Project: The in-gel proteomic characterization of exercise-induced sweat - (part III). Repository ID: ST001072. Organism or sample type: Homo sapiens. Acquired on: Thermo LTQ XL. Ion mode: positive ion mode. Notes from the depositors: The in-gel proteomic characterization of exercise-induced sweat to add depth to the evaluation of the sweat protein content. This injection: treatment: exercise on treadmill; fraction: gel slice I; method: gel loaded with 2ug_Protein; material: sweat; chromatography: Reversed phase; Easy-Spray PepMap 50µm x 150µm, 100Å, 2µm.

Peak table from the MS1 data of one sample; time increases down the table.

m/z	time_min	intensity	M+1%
734.358	14.69	6.3e3	-
464.966	14.69	4.9e3	-
696.413	14.82	5.7e4	37
953.551	14.94	8.6e3	-
400.266	14.94	6.6e3	-
742.315	14.94	5.7e3	-
733.364	15.07	1.3e4	-
499.260	15.20	8.2e3	-
689.400	15.33	5.3e4	21
754.343	15.33	1.7e4	-
764.298	15.33	1.0e4	-
470.873	15.33	6.1e3	-
595.877	15.33	5.6e3	-
748.325	15.46	1.5e4	54
712.356	15.46	9.8e3	-
452.977	15.46	4.2e3	-
732.361	15.70	3.9e4	-
579.122	15.70	5.2e3	-
726.342	15.83	2.0e4	35
470.982	15.83	9.3e3	-
442.983	15.83	8.9e3	-
564.967	15.83	6.9e3	-
903.381	15.96	2.8e4	-
518.291	15.96	5.9e3	-
365.735	16.08	2.0e4	-
421.001	16.08	1.9e4	-
732.811	16.21	2.2e4	-
753.445	16.21	2.2e4	-
1442.638	16.21	1.6e4	-
722.804	16.21	1.6e4	-
384.207	16.21	1.1e4	-
692.951	16.21	8.9e3	-
721.820	16.34	3.8e4	85
772.667	16.34	3.6e4	-
768.409	16.34	3.2e4	-
560.326	16.34	1.8e4	-
556.975	16.34	1.4e4	-
740.794	16.34	1.2e4	-
688.989	16.34	1.2e4	-
847.463	16.46	5.7e4	49
